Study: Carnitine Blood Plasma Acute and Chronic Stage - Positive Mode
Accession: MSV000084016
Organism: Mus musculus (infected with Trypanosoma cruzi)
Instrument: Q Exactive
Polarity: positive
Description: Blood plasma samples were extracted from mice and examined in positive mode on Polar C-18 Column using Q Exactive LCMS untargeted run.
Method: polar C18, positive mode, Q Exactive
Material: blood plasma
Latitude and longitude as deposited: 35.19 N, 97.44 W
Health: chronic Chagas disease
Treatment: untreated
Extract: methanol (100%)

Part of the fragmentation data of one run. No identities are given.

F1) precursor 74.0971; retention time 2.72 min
74.0970 100
69.8313 1
57.0706 12
57.0342 7
56.0502 21

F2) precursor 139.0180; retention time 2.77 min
121.0404 9
121.0284 9
115.9700 28
97.0651 4
93.0702 10
83.0496 4
79.9495 10
79.0549 4
69.0704 4
56.9655 100

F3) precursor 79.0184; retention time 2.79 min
79.0218 53
67.5104 25
63.9984 33
61.0113 9
56.9655 100
56.4804 5
53.0392 7

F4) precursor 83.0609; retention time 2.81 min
83.0609 100
71.8847 5
71.0297 8
55.0550 23

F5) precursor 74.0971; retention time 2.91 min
74.0970 100
70.0477 1
57.0706 10
57.0342 8
56.0502 19

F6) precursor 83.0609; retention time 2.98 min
83.0609 100
69.9089 27
65.8948 4
55.0548 15

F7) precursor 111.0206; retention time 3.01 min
106.0149 3
97.0099 64
88.0047 100
78.9993 3
56.9655 2

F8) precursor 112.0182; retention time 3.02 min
107.0127 4
98.0076 59
97.0099 3
89.0024 100
88.0046 6
84.0812 3
79.9969 3
70.9584 3
70.9424 3
70.0657 2

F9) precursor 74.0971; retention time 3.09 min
74.0970 100
57.0706 12
57.0342 8
56.0502 18

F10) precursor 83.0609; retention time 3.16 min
83.0609 100
71.0299 6
55.0550 34

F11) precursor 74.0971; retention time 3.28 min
74.0970 100
69.6401 2
57.0706 13
57.0342 6
56.0502 19

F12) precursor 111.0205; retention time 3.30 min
106.0149 4
97.0099 56
88.0047 100
78.9993 3

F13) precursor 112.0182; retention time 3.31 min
107.0127 3
98.0076 60
97.0099 4
89.0024 100
88.0046 4
79.9970 3
70.9585 2

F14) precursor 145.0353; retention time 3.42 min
145.0353 6
140.0299 2
122.0194 100
121.9663 11
104.0088 4
99.0443 3
97.0080 10
78.9976 6
62.9298 4
60.9872 4

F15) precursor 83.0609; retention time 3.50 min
83.0608 100
70.0262 37
55.0549 10

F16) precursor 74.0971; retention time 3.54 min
74.0970 100
57.0706 11
57.0342 7
56.0502 18

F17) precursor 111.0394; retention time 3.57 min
106.0151 3
97.0099 58
88.0047 100
78.9993 3

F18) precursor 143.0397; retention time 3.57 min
138.0341 13
125.0233 5
120.0238 100
119.9683 4
118.9675 23
102.0134 11
97.0080 40
78.9976 14
69.0342 6
60.9871 7

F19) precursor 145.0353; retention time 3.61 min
145.0352 7
140.0301 2
122.0194 100
121.9663 13
104.0090 3
99.0445 3
97.0080 11
78.9976 6
62.9297 5
60.9872 4

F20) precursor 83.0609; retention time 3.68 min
83.0608 100
69.9053 46
55.0551 10

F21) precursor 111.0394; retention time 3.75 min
106.0152 4
97.0099 54
88.0047 100
78.9992 3

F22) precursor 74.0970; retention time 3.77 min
74.0970 100
57.0706 13
57.0342 6
56.0502 17

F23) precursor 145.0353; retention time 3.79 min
145.0352 9
122.0194 100
121.9663 16
104.0089 4
103.9560 3
99.0445 3
97.0080 10
78.9976 7
62.9297 5
60.9872 4

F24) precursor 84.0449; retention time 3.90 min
84.0449 100
56.0502 18

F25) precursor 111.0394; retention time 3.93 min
106.0153 3
97.0099 54
88.0047 100
78.9993 3

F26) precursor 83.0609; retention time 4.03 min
83.0609 100
71.2443 14
68.5487 6
60.4316 6
55.0551 8
50.0789 5

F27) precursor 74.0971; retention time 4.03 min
74.0970 100
57.0706 12
57.0342 6
56.0502 17

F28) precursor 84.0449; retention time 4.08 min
84.0449 100
56.0502 18

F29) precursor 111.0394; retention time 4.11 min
106.0150 3
97.0099 56
88.0047 100
78.9992 4

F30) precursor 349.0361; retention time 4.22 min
349.0354 100
326.0420 30
325.8719 3
269.1003 3
258.8652 4
245.1032 10
198.7922 3
173.0581 15
172.0499 3
84.9600 2
